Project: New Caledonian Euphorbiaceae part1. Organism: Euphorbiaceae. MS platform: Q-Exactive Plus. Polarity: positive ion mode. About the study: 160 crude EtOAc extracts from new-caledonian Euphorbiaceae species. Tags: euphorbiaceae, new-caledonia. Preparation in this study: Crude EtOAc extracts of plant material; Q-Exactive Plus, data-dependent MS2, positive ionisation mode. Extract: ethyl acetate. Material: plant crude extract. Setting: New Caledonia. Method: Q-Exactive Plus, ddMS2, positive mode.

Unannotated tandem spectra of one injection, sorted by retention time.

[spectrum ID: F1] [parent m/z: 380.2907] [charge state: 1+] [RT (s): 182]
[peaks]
60.056(42) | 67.055(13) | 69.034(15) | 69.070(18) | 71.050(18)
72.056(100) | 79.055(19) | 81.070(42) | 93.070(151) | 95.086(40)
97.065(19) | 105.070(17) | 107.086(192) | 109.065(17) | 109.102(88)
110.072(12) | 124.087(12) | 125.096(18) | 133.101(32) | 135.117(40)
150.127(15) | 151.111(19) | 210.160(135) | 228.171(376) | 338.271(17)
348.265(15) | 362.280(64) | 380.290(999)
//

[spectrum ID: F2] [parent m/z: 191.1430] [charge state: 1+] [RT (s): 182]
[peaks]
61.011(74) | 69.034(332) | 79.055(110) | 81.070(208) | 83.049(72)
93.070(129) | 95.086(80) | 105.070(111) | 105.963(79) | 107.050(122)
107.086(464) | 109.101(141) | 119.086(87) | 121.065(87) | 121.101(318)
131.085(256) | 133.101(999) | 135.081(161) | 135.117(119) | 137.096(82)
145.101(199) | 147.117(122) | 149.096(125) | 149.132(334) | 158.109(98)
163.148(110) | 173.132(674) | 191.143(960)
//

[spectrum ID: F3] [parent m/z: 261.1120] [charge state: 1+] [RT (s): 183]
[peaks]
131.085(56) | 141.070(102) | 157.065(47) | 158.072(29) | 159.080(117)
169.064(105) | 170.072(60) | 174.067(85) | 175.075(44) | 186.067(132)
187.074(32) | 189.091(446) | 190.094(35) | 191.106(40) | 201.091(999)
202.094(73) | 213.091(27) | 217.086(29) | 219.101(585) | 220.105(47)
261.110(94)
//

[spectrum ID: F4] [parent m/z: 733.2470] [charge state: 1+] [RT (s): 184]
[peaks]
101.907(22) | 114.091(29) | 127.039(33) | 137.059(440) | 147.044(999)
148.047(45) | 151.039(33) | 151.075(80) | 163.075(49) | 165.055(31)
169.026(36) | 175.075(27) | 187.075(40) | 201.091(28) | 205.047(129)
331.078(221) | 333.110(28) | 347.126(101) | 348.134(29) | 349.090(32)
393.132(46) | 425.155(38) | 509.176(90) | 535.150(35) | 569.200(237)
673.225(262) | 674.222(32) | 733.244(659)
//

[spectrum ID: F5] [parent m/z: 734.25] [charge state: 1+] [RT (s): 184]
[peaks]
69.034(26) | 114.091(26) | 127.039(37) | 137.060(373) | 138.063(36)
147.044(999) | 148.047(96) | 151.075(81) | 163.075(78) | 201.091(37)
205.047(30) | 209.055(31) | 331.078(126) | 347.125(36) | 349.087(36)
393.129(47) | 399.155(20) | 459.383(21) | 509.174(74) | 569.199(155)
570.200(83) | 662.975(22) | 673.224(159) | 674.225(112) | 734.247(257)
//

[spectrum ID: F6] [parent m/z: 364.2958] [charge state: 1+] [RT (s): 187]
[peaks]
60.056(999) | 64.091(111) | 67.055(35) | 69.071(57) | 72.056(110)
79.055(59) | 81.070(156) | 91.055(36) | 93.070(588) | 95.086(69)
97.065(65) | 107.086(405) | 109.101(110) | 135.117(259) | 194.165(391)
212.176(239) | 346.285(104) | 364.296(215)
//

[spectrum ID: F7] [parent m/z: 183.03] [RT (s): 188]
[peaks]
72.938(37) | 97.969(32) | 99.008(32) | 102.948(57) | 112.016(23)
113.964(262) | 114.948(79) | 127.002(35) | 131.974(48) | 132.959(87)
137.964(34) | 141.959(42) | 155.974(188) | 168.005(882) | 169.008(35)
177.956(67) | 183.029(999)
//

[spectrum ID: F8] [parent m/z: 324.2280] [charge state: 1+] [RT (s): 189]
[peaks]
69.070(20) | 72.056(111) | 93.070(26) | 135.117(26) | 152.118(113)
154.122(22) | 193.158(21) | 222.185(64) | 264.206(999) | 265.209(69)
324.228(43)
//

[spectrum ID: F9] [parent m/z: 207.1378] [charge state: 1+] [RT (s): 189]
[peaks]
55.055(123) | 67.055(239) | 69.034(142) | 85.065(122) | 93.070(116)
95.086(999) | 105.070(200) | 107.086(372) | 109.101(118) | 115.964(242)
119.086(517) | 121.101(348) | 123.044(474) | 123.080(971) | 123.117(124)
133.101(222) | 137.096(156) | 147.080(264) | 147.117(329) | 149.096(683)
161.096(163) | 161.132(651) | 165.127(211) | 171.117(118) | 184.969(416)
189.090(219) | 189.127(385) | 207.138(470)
//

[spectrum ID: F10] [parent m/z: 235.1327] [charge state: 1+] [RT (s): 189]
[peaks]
55.019(53) | 67.055(75) | 69.034(43) | 69.070(37) | 79.055(77)
81.070(82) | 91.054(33) | 93.070(102) | 95.050(59) | 95.086(61)
97.029(65) | 105.070(54) | 107.086(107) | 109.101(50) | 111.044(40)
119.086(104) | 121.065(59) | 121.101(41) | 123.044(999) | 124.047(39)
133.101(96) | 137.060(73) | 147.080(86) | 147.116(32) | 161.096(47)
161.132(93) | 171.117(57) | 189.127(47)
//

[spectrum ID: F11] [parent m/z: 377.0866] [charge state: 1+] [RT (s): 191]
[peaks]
69.034(15) | 81.070(13) | 93.070(40) | 107.086(33) | 151.039(15)
169.050(15) | 183.029(62) | 208.144(16) | 226.155(46) | 288.063(51)
298.048(40) | 316.058(142) | 317.064(38) | 326.042(24) | 330.037(14)
332.053(15) | 333.060(75) | 344.053(78) | 345.062(54) | 347.039(60)
361.055(618) | 362.063(444) | 363.066(44) | 377.087(999)
//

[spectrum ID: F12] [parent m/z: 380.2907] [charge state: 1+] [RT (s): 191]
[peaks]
60.056(386) | 64.080(98) | 69.034(53) | 69.070(48) | 72.056(180)
81.070(190) | 93.070(264) | 95.050(55) | 95.086(86) | 97.065(48)
107.086(145) | 109.101(346) | 110.073(268) | 112.087(48) | 119.086(47)
135.117(173) | 137.096(152) | 152.119(88) | 153.127(46) | 194.165(245)
196.144(353) | 210.160(96) | 212.176(220) | 228.171(64) | 330.254(423)
348.265(999) | 349.266(119) | 380.291(991)
//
